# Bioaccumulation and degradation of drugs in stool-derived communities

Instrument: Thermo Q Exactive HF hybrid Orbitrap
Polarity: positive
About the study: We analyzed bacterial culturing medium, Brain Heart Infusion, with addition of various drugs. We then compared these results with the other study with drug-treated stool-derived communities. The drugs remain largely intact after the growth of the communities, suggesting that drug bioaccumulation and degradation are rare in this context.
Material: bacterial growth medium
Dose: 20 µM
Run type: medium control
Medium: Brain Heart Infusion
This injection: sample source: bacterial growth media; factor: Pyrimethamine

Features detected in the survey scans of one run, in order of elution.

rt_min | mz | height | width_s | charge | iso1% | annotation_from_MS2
0.34 | 144.9821 | 2.0e8 | 1 | 1 | 4 |
0.34 | 214.0896 | 1.1e8 | 2 | 1 | 10 |
0.34 | 287.8888 | 3.6e7 | 2 | 1 | 7 |
0.34 | 113.9639 | 3.0e7 | 2 | 1 | 2 |
0.34 | 114.0915 | 1.8e7 | 1 | 1 | 5 |
0.34 | 103.9558 | 1.8e7 | 1 | - | - |
0.34 | 97.9691 | 1.7e7 | 1 | 1 | 1 |
0.34 | 121.9663 | 1.3e7 | 1 | - | - |
0.34 | 105.9540 | 6.8e6 | 1 | - | - |
0.34 | 139.9633 | 6.2e6 | 2 | - | - |
0.34 | 123.9644 | 6.0e6 | 1 | - | - |
0.34 | 116.1071 | 5.6e6 | 1 | - | - |
0.34 | 159.9692 | 2.3e7 | 2 | 1 | 3 |
0.34 | 305.8993 | 1.3e7 | 2 | - | - |
0.34 | 118.0864 | 7.9e6 | 7 | - | - |
0.35 | 328.9154 | 2.2e7 | 3 | 1 | 11 |
0.35 | 163.1329 | 9.2e6 | 13 | - | - |
0.35 | 139.9879 | 5.9e6 | 6 | - | - |
0.36 | 182.9851 | 1.3e8 | 7 | 1 | 4 |
0.36 | 180.9898 | 7.8e6 | 7 | 1 | 6 |
0.36 | 186.9809 | 6.7e6 | 6 | - | - |
0.36 | 138.9953 | 1.2e7 | 7 | 1 | 5 |
0.36 | 589.3968 | 1.0e7 | 2 | 1 | 40 | C33H57N4OS2+
0.37 | 385.2454 | 4.9e7 | 2 | 1 | 20 | C19H37N4S2+
0.38 | 569.4057 | 8.2e6 | 2 | 1 | 38 |
0.40 | 459.2405 | 5.9e6 | 2 | 1 | 22 |
0.40 | 431.2091 | 7.3e6 | 2 | 1 | 19 |
0.41 | 137.1074 | 1.8e7 | 2 | - | - | C8H13N2+
0.41 | 199.1126 | 9.4e6 | 2 | - | - |
0.41 | 390.3215 | 9.0e6 | 2 | 1 | 22 |
0.41 | 362.2902 | 8.9e6 | 2 | - | - |
0.41 | 437.1935 | 7.9e6 | 1 | - | - |
0.41 | 98.5125 | 7.7e6 | 4 | - | - |
0.41 | 327.2530 | 4.9e6 | 2 | - | - |
0.42 | 432.2383 | 1.4e8 | 2 | 1 | 27 |
0.42 | 415.2116 | 6.2e7 | 2 | 1 | 28 |
0.42 | 460.2697 | 2.5e7 | 2 | 1 | 26 | C26H38NO6+
0.42 | 119.0857 | 5.8e6 | 2 | - | - |
0.42 | 109.0763 | 8.9e7 | 2 | 1 | 6 | C6H9N2+
0.42 | 110.0202 | 2.9e7 | 6 | - | - |
0.42 | 123.0918 | 2.2e7 | 1 | 1 | 7 | C7H11N2+
0.42 | 461.2945 | 1.8e7 | 2 | 1 | 26 |
0.43 | 211.1441 | 9.9e7 | 2 | 1 | 13 |
0.43 | 141.9586 | 3.4e7 | 3 | - | - |
0.43 | 328.9154 | 2.3e7 | 2 | 1 | 12 |
0.43 | 98.5123 | 2.2e7 | 2 | - | - |
0.43 | 352.0955 | 1.5e7 | 2 | 1 | 16 |
0.43 | 287.8888 | 1.3e7 | 2 | 1 | 7 |
0.43 | 102.1280 | 1.1e7 | 4 | 1 | 7 | C6H16N+
0.43 | 265.0971 | 7.2e6 | 2 | 1 | 17 |
0.43 | 60.0449 | 6.8e6 | 2 | - | - |
0.43 | 111.0919 | 6.7e6 | 2 | - | - |
0.43 | 167.1179 | 6.4e6 | 3 | 1 | 8 |
0.43 | 180.1019 | 5.9e6 | 3 | - | - |
0.43 | 154.9902 | 5.8e6 | 7 | - | - |
0.43 | 305.8993 | 5.8e6 | 3 | - | - |
0.43 | 84.0812 | 4.9e6 | 2 | - | - |
0.44 | 197.1285 | 4.2e7 | 7 | 1 | 10 |
0.44 | 345.0533 | 8.2e6 | 3 | 1 | 19 |
0.44 | 245.1285 | 8.6e7 | 2 | 1 | 15 |
0.44 | 105.0371 | 1.2e7 | 4 | 1 | 3 |
0.44 | 144.0478 | 8.3e6 | 5 | - | - |
0.44 | 284.1393 | 6.7e6 | 2 | - | - |
0.45 | 229.1005 | 2.9e7 | 3 | 1 | 11 | C10H17N2O2S+
0.45 | 152.0706 | 9.3e6 | 7 | 1 | 10 | C8H10NO2+
0.45 | 156.1020 | 8.7e6 | 6 | 1 | 9 | C8H14NO2+
0.45 | 114.0915 | 4.7e6 | 2 | 1 | 9 |
0.46 | 165.1023 | 1.4e7 | 3 | 1 | 8 | C9H13N2O+
0.46 | 153.1023 | 1.3e7 | 6 | 1 | 8 | C8H13N2O+
0.46 | 338.0798 | 7.8e6 | 6 | 1 | 15 |
0.46 | 329.0253 | 5.3e6 | 4 | - | - |
0.47 | 142.0863 | 1.1e7 | 7 | 1 | 7 |
0.47 | 96.0447 | 7.2e6 | 3 | 1 | 5 |
0.51 | 241.1547 | 1.2e7 | 3 | 1 | 14 | C12H21N2O3+
0.52 | 141.9586 | 1.5e7 | 6 | - | - |
0.52 | 202.1438 | 7.0e6 | 2 | 1 | 11 | C10H20NO3+
0.52 | 98.5123 | 6.7e6 | 4 | - | - |
0.52 | 125.0711 | 5.1e6 | 7 | 1 | 8 | C6H9N2O+
0.52 | 139.0866 | 3.7e7 | 5 | 1 | 8 | C7H11N2O+
0.52 | 196.1696 | 2.0e7 | 17 | - | - | C12H22NO+
0.52 | 93.0372 | 1.4e7 | 3 | 1 | 3 |
0.52 | 309.0869 | 5.6e6 | 2 | 1 | 18 |
0.52 | 162.0662 | 4.8e6 | 6 | - | - | C8H8N3O+
0.53 | 195.1129 | 1.4e7 | 4 | 1 | 11 | C10H15N2O2+
0.53 | 110.0203 | 1.1e7 | 6 | - | - |
0.53 | 227.1390 | 8.5e6 | 4 | 1 | 12 | C11H19N2O3+
0.53 | 181.0971 | 5.5e6 | 4 | 1 | 9 | C9H13N2O2+
0.53 | 79.0216 | 1.9e7 | 1 | - | - |
0.53 | 430.2007 | 1.3e7 | 2 | 1 | 23 | C19H32N3O6S+
0.54 | 86.0604 | 2.1e7 | 2 | 1 | 5 |
0.54 | 114.0552 | 8.0e6 | 3 | 1 | 5 | C5H8NO2+
0.54 | 118.0864 | 7.2e6 | 10 | - | - |
0.54 | 384.2128 | 5.0e6 | 3 | 1 | 23 |
0.55 | 100.0760 | 1.1e8 | 4 | 1 | 6 |
0.55 | 361.0481 | 5.7e6 | 2 | 1 | 16 |
0.55 | 219.9725 | 5.2e7 | 2 | 1 | 4 |
0.55 | 261.1234 | 1.3e7 | 2 | 1 | 14 | cyclo(tyrosyl-prolyl), C14H16N2O3 [M+H]+
0.55 | 128.5138 | 4.8e6 | 1 | - | - |
0.56 | 178.9459 | 2.0e7 | 3 | - | - |
0.56 | 126.4943 | 5.7e6 | 2 | - | - |
0.57 | 80.0210 | 3.3e7 | 1 | - | - |
0.57 | 252.1230 | 4.9e6 | 3 | - | - |
0.57 | 135.4994 | 4.9e6 | 3 | - | - |
0.57 | 178.0896 | 5.8e6 | 3 | - | - |
0.58 | 79.0216 | 5.1e9 | 2 | 1 | 3 |
0.58 | 256.9599 | 7.4e7 | 6 | - | - |
0.58 | 80.0210 | 4.3e7 | 2 | 1 | 5 |
0.59 | 157.0351 | 8.5e8 | 4 | - | - | C4H13O2S2+
0.59 | 159.0310 | 7.8e7 | 5 | 1 | 4 |
0.59 | 80.0210 | 5.2e7 | 4 | 1 | 4 |
0.59 | 158.0346 | 1.3e7 | 5 | - | - |
0.60 | 144.9878 | 2.5e7 | 5 | - | - |
0.60 | 81.0174 | 3.4e8 | 5 | 1 | 3 |
0.60 | 63.9982 | 3.0e7 | 7 | - | - |
0.60 | 61.0112 | 2.6e7 | 7 | - | - |
0.60 | 145.9857 | 4.9e6 | 4 | - | - |
0.61 | 158.0385 | 3.5e7 | 6 | 1 | 12 |
0.61 | 101.0034 | 5.4e6 | 4 | - | - |
0.61 | 79.0216 | 5.6e9 | 6 | - | - |
0.61 | 258.9550 | 5.4e6 | 7 | - | - |
0.62 | 120.0479 | 1.2e7 | 9 | - | - |
0.64 | 123.0554 | 9.3e7 | 3 | 1 | 6 | Nicotinamide, C6H6N2O [M+H]+
0.64 | 80.0277 | 5.5e6 | 3 | - | - |
0.67 | 273.9500 | 6.3e6 | 4 | - | - |
0.67 | 110.0603 | 3.5e7 | 9 | - | - | C6H8NO+
0.67 | 80.0210 | 3.0e7 | 2 | - | - |
0.67 | 261.1234 | 2.2e7 | 3 | 1 | 15 | cyclo(tyrosyl-prolyl), C14H16N2O3 [M+H]+
0.69 | 79.0216 | 2.6e9 | 3 | - | - |
0.69 | 169.0972 | 7.4e6 | 6 | - | - | C8H13N2O2+
0.69 | 183.1128 | 6.5e6 | 7 | - | - | C9H15N2O2+
0.69 | 182.1288 | 6.1e6 | 4 | - | - |
0.69 | 167.0816 | 5.9e6 | 3 | - | - | C8H11N2O2+
0.69 | 218.1387 | 5.7e6 | 5 | - | - | C10H20NO4+
0.69 | 199.1078 | 8.6e6 | 3 | 1 | 10 |
0.69 | 126.0551 | 8.4e6 | 4 | - | - | C6H8NO2+
0.70 | 80.0211 | 1.6e7 | 4 | - | - |
0.70 | 227.1390 | 4.7e6 | 6 | - | - | C11H19N2O3+
0.72 | 86.0604 | 3.1e7 | 3 | 1 | 5 |
0.72 | 79.0347 | 7.9e6 | 3 | - | - |
0.72 | 146.0812 | 2.5e7 | 2 | 1 | 6 | C6H12NO3+
0.72 | 155.0815 | 7.6e6 | 4 | - | - |
0.75 | 193.1700 | 8.7e6 | 6 | 1 | 15 | C12H21N2+
0.75 | 74.0969 | 5.1e6 | 1 | - | - |
0.76 | 98.0603 | 7.3e6 | 5 | 1 | 5 |
0.76 | 141.9586 | 8.9e6 | 15 | 1 | 3 |
0.76 | 124.0870 | 5.1e6 | 8 | - | - | C6H10N3+
0.76 | 205.1699 | 4.9e6 | 6 | - | - |
0.78 | 179.1543 | 1.4e7 | 6 | 1 | 10 |
0.78 | 314.2074 | 1.1e7 | 6 | 1 | 16 |
0.79 | 182.9852 | 3.1e7 | 15 | - | - |
0.79 | 140.0706 | 9.4e6 | 9 | 1 | 8 | C7H10NO2+
0.79 | 74.0969 | 4.9e6 | 3 | - | - |
0.80 | 80.0250 | 6.0e6 | 4 | - | - |
0.80 | 110.0203 | 5.5e6 | 18 | - | - |
0.81 | 213.1386 | 8.2e6 | 6 | 1 | 14 | C14H17N2+
0.82 | 165.1387 | 2.5e7 | 6 | 1 | 10 | C10H17N2+
0.82 | 191.1543 | 1.0e7 | 5 | 1 | 11 | C12H19N2+
0.83 | 293.1131 | 6.5e6 | 5 | - | - |
0.84 | 79.0216 | 1.7e8 | 3 | - | - |
0.86 | 151.1230 | 3.1e7 | 3 | - | - | C9H15N2+
0.86 | 199.1229 | 9.6e6 | 6 | - | - | C13H15N2+
0.86 | 250.1162 | 6.9e6 | 4 | 1 | 13 |
0.86 | 157.0972 | 5.9e6 | 5 | 1 | 8 | C7H13N2O2+
0.87 | 185.0921 | 8.9e6 | 4 | 1 | 8 |
0.87 | 88.1124 | 5.0e6 | 2 | - | - |
0.87 | 79.0217 | 1.1e8 | 2 | - | - |
0.87 | 298.0968 | 8.8e7 | 6 | 1 | 11 | 5'-methylthioadenosine, C11H15N5O3S [M+H]+
0.87 | 228.1342 | 6.6e7 | 5 | 1 | 10 | C10H18N3O3+
0.87 | 211.1077 | 1.4e7 | 5 | 1 | 10 | C10H15N2O3+
0.89 | 213.1234 | 6.6e6 | 10 | 1 | 11 | C10H17N2O3+
0.89 | 88.1125 | 5.2e6 | 6 | - | - |
0.90 | 102.1280 | 1.0e7 | 6 | - | - | C6H16N+
0.91 | 243.1340 | 1.0e7 | 5 | 1 | 12 | C11H19N2O4+
0.92 | 185.1073 | 1.0e7 | 6 | 1 | 13 | C12H13N2+
0.92 | 262.1187 | 6.2e6 | 7 | 1 | 17 | C13H16N3O3+
0.93 | 186.0761 | 6.0e6 | 7 | 1 | 10 | C8H12NO4+
0.93 | 61.0402 | 5.6e6 | 4 | - | - |
0.96 | 220.1180 | 6.5e7 | 4 | 1 | 9 | pantothenic acid, C9H17NO5 [M+H]+
0.96 | 183.0916 | 6.2e6 | 4 | 1 | 14 |
0.98 | 242.1499 | 7.3e7 | 9 | 1 | 8 |
0.98 | 411.2603 | 2.3e7 | 6 | 1 | 21 | C20H35N4O5+
0.98 | 330.2024 | 1.0e7 | 13 | 1 | 15 | C15H28N3O5+
0.99 | 199.1078 | 3.6e7 | 7 | 1 | 9 | C9H15N2O3+
0.99 | 225.1234 | 1.4e7 | 9 | 1 | 12 | C11H17N2O3+
0.99 | 264.1319 | 1.2e7 | 8 | 1 | 12 |
1.00 | 132.1020 | 2.0e7 | 8 | - | - | C6H14NO2+
1.00 | 427.2552 | 6.7e6 | 12 | - | - | C20H35N4O6+
1.00 | 255.0063 | 6.2e6 | 6 | 1 | 8 |
1.00 | 175.1077 | 1.1e7 | 5 | 1 | 9 |
1.02 | 185.0921 | 1.0e7 | 7 | 1 | 10 | C8H13N2O3+
1.02 | 88.1125 | 5.8e6 | 9 | - | - |
1.02 | 276.1342 | 6.6e6 | 8 | - | - | C14H18N3O3+
1.03 | 249.0901 | 1.4e9 | 4 | 1 | 13 |
1.03 | 62.2718 | 1.6e7 | 4 | - | - |
1.03 | 250.0874 | 1.5e7 | 4 | - | - |
1.03 | 62.2729 | 1.2e7 | 4 | - | - |
1.03 | 252.0843 | 5.8e6 | 4 | 1 | 12 |
1.03 | 62.7711 | 5.1e6 | 4 | - | - |
1.04 | 124.0394 | 2.9e7 | 6 | 1 | 6 | C6H6NO2+
1.04 | 214.1184 | 1.0e7 | 8 | 1 | 8 | C9H16N3O3+
1.07 | 102.1280 | 1.2e7 | 8 | 1 | 6 | C6H16N+
1.07 | 246.0907 | 5.1e6 | 6 | - | - | C9H16N3O3S+
1.07 | 227.1026 | 3.4e7 | 4 | 1 | 12 |
1.08 | 209.0920 | 7.0e6 | 9 | 1 | 11 | C10H13N2O3+
1.09 | 140.0818 | 4.9e6 | 7 | - | - | C6H10N3O+
1.10 | 79.0216 | 5.8e7 | 4 | - | - |
1.11 | 195.1492 | 5.9e6 | 10 | - | - | C11H19N2O+
1.11 | 150.0774 | 5.1e6 | 6 | 1 | 8 |
1.14 | 178.1338 | 1.2e7 | 6 | 1 | 11 | C10H16N3+
1.14 | 251.0951 | 8.1e6 | 6 | - | - |
1.14 | 88.1124 | 5.9e6 | 4 | 1 | 8 |
1.15 | 170.0812 | 1.5e7 | 8 | 1 | 10 | pyridoxine, C8H11NO3 [M+H]+
1.17 | 212.1030 | 5.6e7 | 7 | 1 | 10 | C9H14N3O3+
1.17 | 79.0217 | 5.1e7 | 2 | - | - |
1.17 | 195.0764 | 2.1e7 | 7 | 1 | 9 | C9H11N2O3+
1.17 | 226.1185 | 1.5e7 | 8 | 1 | 13 | C10H16N3O3+
1.18 | 184.1080 | 1.0e7 | 6 | - | - | C8H14N3O2+
1.19 | 245.0955 | 5.9e7 | 6 | 1 | 10 | C10H17N2O3S+
1.19 | 137.1074 | 4.1e7 | 5 | 1 | 8 | C8H13N2+
1.19 | 181.0971 | 8.3e6 | 7 | 1 | 8 | C9H13N2O2+
1.20 | 149.1074 | 8.8e6 | 7 | 1 | 11 | C9H13N2+
1.22 | 88.1125 | 6.9e6 | 4 | - | - |
1.25 | 276.1343 | 4.1e7 | 8 | 1 | 16 | C14H18N3O3+
1.25 | 228.1343 | 8.4e6 | 8 | 1 | 9 | C10H18N3O3+
1.25 | 259.1077 | 5.3e6 | 7 | 1 | 10 |
1.26 | 79.0216 | 4.3e7 | 2 | - | - |
1.26 | 86.0604 | 1.1e7 | 4 | 1 | 4 | C4H8NO+
1.26 | 147.0764 | 9.1e6 | 4 | 1 | 6 |
1.28 | 206.1024 | 1.3e7 | 7 | 1 | 8 | C8H16NO5+
1.29 | 79.0217 | 3.8e7 | 7 | - | - |
1.31 | 183.1128 | 7.5e6 | 14 | 1 | 10 |
1.32 | 118.0864 | 5.7e6 | 6 | - | - |
1.37 | 123.0918 | 3.2e7 | 8 | 1 | 8 | C7H11N2+
1.37 | 118.0864 | 7.4e6 | 4 | 1 | 6 |
1.37 | 167.1179 | 5.9e6 | 9 | 1 | 10 | C9H15N2O+
1.37 | 163.1329 | 7.3e6 | 99 | - | - |
1.37 | 427.2552 | 6.6e6 | 8 | 1 | 23 |
1.38 | 227.1026 | 2.7e7 | 5 | 1 | 11 |
1.38 | 135.0917 | 8.3e6 | 7 | 1 | 9 |
1.41 | 158.0812 | 3.6e7 | 7 | 1 | 7 | C7H12NO3+
1.41 | 234.0849 | 5.9e6 | 8 | - | - |
1.42 | 118.0865 | 5.6e6 | 51 | - | - |
1.45 | 79.0217 | 3.2e7 | 6 | - | - |
1.45 | 212.1029 | 6.5e7 | 8 | 1 | 10 | C9H14N3O3+
1.45 | 198.1853 | 8.2e6 | 101 | - | - | C12H24NO+
1.45 | 195.0765 | 4.9e6 | 8 | - | - | C9H11N2O3+
1.50 | 79.0217 | 2.7e7 | 2 | - | - |
1.54 | 245.0955 | 3.9e7 | 8 | 1 | 10 | C10H17N2O3S+
1.54 | 184.0638 | 3.7e7 | 8 | 1 | 5 | C5H14NO4S+
1.56 | 88.1125 | 1.5e7 | 9 | 1 | 5 | C5H14N+
1.56 | 124.0871 | 1.2e7 | 23 | - | - | C6H10N3+
1.58 | 136.0618 | 1.1e8 | 1 | 1 | 7 | C5H6N5+
1.58 | 109.0763 | 2.1e7 | 5 | 1 | 6 | C6H9N2+
1.58 | 226.1187 | 1.3e7 | 7 | - | - | C10H16N3O3+
1.60 | 328.1868 | 1.0e7 | 5 | 1 | 16 | C15H26N3O5+
1.61 | 136.0618 | 3.5e8 | 2 | 1 | 5 | C5H6N5+
1.63 | 137.0651 | 1.9e7 | 5 | 1 | 2 |
1.63 | 485.2608 | 8.1e6 | 5 | 1 | 26 |
1.63 | 137.0589 | 6.5e6 | 5 | 1 | 6 |
1.63 | 243.1340 | 5.4e7 | 6 | 1 | 12 |
1.63 | 378.1885 | 9.4e6 | 4 | 1 | 17 |
1.65 | 105.0702 | 2.6e7 | 7 | 1 | 8 | C8H9+
1.65 | 122.0966 | 2.2e7 | 7 | 1 | 9 | Phenethylamine, C8H11N [M+H]+
1.65 | 153.1023 | 6.7e6 | 8 | - | - | C8H13N2O+
1.65 | 194.1652 | 7.0e6 | 6 | 1 | 12 | C11H20N3+
1.66 | 102.1280 | 1.1e7 | 4 | - | - | C6H16N+
1.66 | 74.0969 | 4.9e6 | 6 | - | - |
1.67 | 137.0458 | 1.2e8 | 2 | - | - |
1.67 | 186.0873 | 5.2e6 | 4 | 1 | 7 | C7H12N3O3+
1.67 | 219.0798 | 1.6e7 | 4 | 1 | 9 | C8H15N2O3S+
1.67 | 272.1003 | 1.4e7 | 3 | 1 | 11 |
1.67 | 159.0278 | 5.1e6 | 3 | 1 | 6 |
1.68 | 79.0216 | 2.8e7 | 6 | - | - |
1.69 | 138.0492 | 1.0e7 | 4 | 1 | 2 |
1.69 | 137.0458 | 1.9e8 | 2 | 1 | 0 |
1.70 | 206.1023 | 1.2e7 | 6 | 1 | 10 | C8H16NO5+
1.71 | 164.0819 | 3.4e7 | 4 | 1 | 8 | C8H10N3O+
1.71 | 404.1426 | 3.4e7 | 3 | 1 | 16 |
1.71 | 60.0449 | 5.1e6 | 11 | - | - |
1.71 | 268.1039 | 5.2e8 | 5 | 1 | 11 |
1.71 | 200.1029 | 1.1e7 | 4 | 1 | 11 | C8H14N3O3+
1.71 | 183.0764 | 6.7e6 | 4 | 1 | 8 |
1.71 | 67.0252 | 5.6e6 | 5 | - | - |
1.71 | 74.0969 | 5.0e6 | 5 | - | - |
1.72 | 250.1047 | 1.0e7 | 2 | 1 | 11 |
1.72 | 269.1013 | 5.1e6 | 5 | - | - |
1.73 | 114.0663 | 9.2e8 | 2 | - | - | C4H8N3O+
1.74 | 381.1629 | 6.0e6 | 4 | 1 | 13 |
1.74 | 223.1440 | 4.8e6 | 4 | - | - | C12H19N2O2+
1.75 | 95.0607 | 1.6e7 | 3 | 1 | 6 |
1.75 | 114.0663 | 1.4e9 | 2 | 1 | 0 | C4H8N3O+
1.75 | 227.1250 | 3.0e8 | 3 | 1 | 9 | C8H15N6O2+
1.75 | 115.0697 | 6.1e7 | 3 | 1 | 2 |
1.75 | 104.1074 | 2.7e7 | 2 | - | - | C5H14NO [M]+
1.75 | 117.0852 | 8.0e6 | 3 | - | - |
1.76 | 102.1280 | 1.5e7 | 3 | - | - | C6H16N+
1.76 | 115.0634 | 1.4e7 | 3 | 1 | 5 |
1.76 | 129.1023 | 1.4e7 | 4 | 1 | 6 | C6H13N2O+
1.76 | 228.1221 | 7.1e6 | 3 | - | - |
1.76 | 99.0920 | 6.2e6 | 3 | - | - | C5H11N2+
1.77 | 79.0217 | 1.8e7 | 6 | - | - |
1.77 | 172.1193 | 6.4e6 | 3 | - | - | C6H14N5O+
1.77 | 86.0968 | 1.2e7 | 4 | 1 | 6 |
1.77 | 84.0812 | 1.0e7 | 5 | 1 | 6 | C5H10N+
1.78 | 132.1020 | 9.0e6 | 15 | - | - |
1.78 | 102.1281 | 1.4e7 | 9 | - | - | C6H16N+
1.80 | 113.1637 | 1.6e7 | 4 | 1 | 6 |
1.81 | 104.1072 | 2.5e9 | 4 | 1 | 0 | C5H14NO [M]+
1.81 | 105.1106 | 1.5e8 | 4 | 1 | 2 |
1.82 | 167.1179 | 4.8e6 | 6 | - | - |
1.82 | 167.0927 | 8.1e6 | 5 | - | - | C7H11N4O+
1.85 | 139.0866 | 6.6e6 | 7 | - | - | C7H11N2O+
1.85 | 409.2445 | 6.4e6 | 3 | 1 | 19 | C20H33N4O5+
1.86 | 156.0768 | 4.7e6 | 3 | 1 | 8 | C6H10N3O2+
1.87 | 124.0871 | 1.4e7 | 15 | 1 | 7 | C6H10N3+
1.87 | 88.1125 | 9.5e6 | 14 | 1 | 7 |
1.87 | 140.0819 | 8.6e6 | 3 | - | - |
1.87 | 194.1653 | 2.0e7 | 4 | 1 | 11 | C11H20N3+
1.87 | 211.1190 | 7.7e6 | 3 | 1 | 9 | C9H15N4O2+
1.87 | 153.1022 | 5.0e6 | 11 | 1 | 9 | C8H13N2O+
1.89 | 166.0724 | 1.7e7 | 2 | 1 | 6 |
1.89 | 79.0217 | 1.7e7 | 2 | - | - |
1.89 | 277.1184 | 1.2e7 | 4 | 1 | 17 |
1.90 | 154.0724 | 1.4e7 | 3 | 1 | 5 | C5H7N5O [M+H]+
1.90 | 358.2702 | 1.0e7 | 4 | 1 | 20 |
1.90 | 314.1711 | 8.9e6 | 4 | 1 | 13 | C14H24N3O5+
1.90 | 602.2645 | 7.0e6 | 7 | - | - | C29H40N5O7S+
1.90 | 340.1868 | 6.5e6 | 6 | - | - |
1.90 | 88.0761 | 5.9e6 | 2 | 1 | 4 |
1.91 | 292.1292 | 1.1e7 | 3 | 1 | 16 | C14H18N3O4+
1.91 | 156.1133 | 5.9e6 | 3 | 1 | 8 | C7H14N3O+
1.91 | 229.1183 | 9.1e7 | 4 | 1 | 11 | C10H17N2O4+
1.91 | 457.2296 | 1.6e7 | 3 | 1 | 22 | C20H33N4O8+
1.91 | 273.1599 | 4.8e6 | 3 | 1 | 18 | C16H21N2O2+
1.92 | 85.1326 | 4.7e7 | 2 | 1 | 2 |
1.92 | 279.1705 | 2.0e7 | 3 | 1 | 17 |
1.93 | 174.1125 | 9.6e6 | 3 | 1 | 7 | C8H16NO3+
1.93 | 121.0650 | 7.9e6 | 2 | 1 | 9 | C8H9O+
1.95 | 316.1293 | 1.9e7 | 3 | - | - |
1.96 | 74.0717 | 3.0e7 | 1 | 1 | 3 |
1.97 | 255.1704 | 1.7e7 | 3 | 1 | 13 | C13H23N2O3+
1.97 | 194.1652 | 1.5e7 | 3 | 1 | 12 | C11H20N3+
1.97 | 183.1129 | 1.4e7 | 2 | 1 | 8 |
1.97 | 376.2233 | 1.4e7 | 7 | 1 | 21 |
1.97 | 209.1285 | 1.1e7 | 3 | 1 | 11 | C11H17N2O2+
1.97 | 124.0871 | 9.1e6 | 5 | - | - | C6H10N3+
1.97 | 126.0663 | 6.1e6 | 2 | 1 | 5 |
1.98 | 344.2545 | 1.3e7 | 4 | - | - |
1.98 | 90.0917 | 5.2e6 | 2 | 1 | 5 |
1.98 | 70.0656 | 2.2e7 | 2 | 1 | 5 |
1.99 | 130.0976 | 2.4e8 | 2 | 1 | 0 |
1.99 | 112.0872 | 2.6e7 | 2 | 1 | 5 |
1.99 | 131.1009 | 1.3e7 | 2 | - | - |
2.00 | 251.1503 | 2.7e8 | 2 | 1 | 12 |
2.00 | 289.1547 | 8.5e6 | 2 | 1 | 15 |
2.00 | 211.1441 | 7.4e6 | 4 | 1 | 14 |
2.00 | 746.4197 | 4.9e6 | 2 | 1 | 45 |
2.00 | 496.2768 | 3.8e7 | 3 | 1 | 25 | C23H38N5O7+
2.00 | 127.1231 | 1.7e7 | 3 | 1 | 7 |
2.00 | 79.0217 | 1.4e7 | 13 | - | - |
2.00 | 84.0812 | 7.3e6 | 3 | 1 | 7 |
2.01 | 139.0866 | 5.0e6 | 3 | 1 | 7 | C7H11N2O+
2.02 | 237.1234 | 4.8e6 | 3 | 1 | 14 | C12H17N2O3+
2.02 | 112.0508 | 5.0e7 | 2 | 1 | 4 |
2.02 | 308.1718 | 1.9e7 | 2 | 1 | 13 |
2.02 | 74.0605 | 1.4e7 | 1 | - | - |
2.02 | 180.1495 | 7.7e6 | 3 | 1 | 11 | C10H18N3+
2.02 | 356.2293 | 6.2e6 | 2 | 1 | 18 |
2.03 | 245.1860 | 1.7e8 | 3 | 1 | 13 | C12H25N2O3+
2.03 | 342.2389 | 1.1e7 | 7 | 1 | 21 | diprotin A, C17H31N3O4 [M+H]+
2.03 | 317.1344 | 9.7e6 | 7 | - | - | C13H21N2O7+
2.03 | 197.1285 | 5.2e6 | 3 | 1 | 11 | C10H17N2O2+
2.04 | 473.2762 | 3.2e7 | 2 | 1 | 27 | C25H37N4O5+
2.05 | 889.4820 | 1.2e7 | 4 | 1 | 55 |
2.05 | 265.1547 | 7.7e6 | 3 | 1 | 17 |
2.05 | 318.2176 | 6.6e6 | 2 | 1 | 19 |
2.06 | 285.1347 | 2.4e7 | 2 | 1 | 16 |
2.07 | 237.1346 | 7.9e6 | 2 | 1 | 12 | C11H17N4O2+
2.08 | 308.1718 | 1.3e7 | 3 | 1 | 14 |
2.08 | 242.1135 | 6.9e6 | 3 | 1 | 10 | C10H16N3O4+
2.09 | 269.1067 | 1.6e7 | 2 | 1 | 12 | C11H17N4O2S+
2.09 | 261.0905 | 1.5e7 | 3 | 1 | 10 | C10H17N2O4S+
2.09 | 330.2388 | 9.0e6 | 3 | 1 | 17 |
2.09 | 636.3393 | 5.5e6 | 3 | 1 | 36 | C34H46N5O7+
2.10 | 279.1704 | 2.8e7 | 2 | 1 | 17 |
2.10 | 318.1813 | 6.6e6 | 2 | 1 | 20 |
2.10 | 427.2916 | 2.6e7 | 3 | 1 | 22 | C21H39N4O5+
2.10 | 505.3022 | 1.2e7 | 3 | 1 | 30 |
2.10 | 137.0458 | 9.3e6 | 3 | 1 | 5 |
2.10 | 263.1424 | 7.4e6 | 3 | 1 | 11 | C11H23N2O3S+
2.10 | 241.1547 | 5.7e6 | 2 | 1 | 12 | C12H21N2O3+
2.11 | 160.1332 | 2.0e7 | 3 | 1 | 9 | C8H18NO2+
2.11 | 230.1134 | 5.3e6 | 3 | - | - |
2.11 | 269.0882 | 4.7e6 | 3 | 1 | 12 |
2.12 | 469.2307 | 9.9e6 | 2 | 1 | 20 | C22H29N8O4+
2.12 | 661.4031 | 6.8e6 | 2 | 1 | 35 | C32H53N8O7+
2.12 | 235.1188 | 1.3e9 | 2 | 1 | 12 |
2.12 | 237.1345 | 2.4e7 | 2 | 1 | 12 | C11H17N4O2+
2.12 | 236.1162 | 1.8e7 | 2 | - | - |
2.13 | 627.3501 | 2.7e7 | 4 | 1 | 35 |
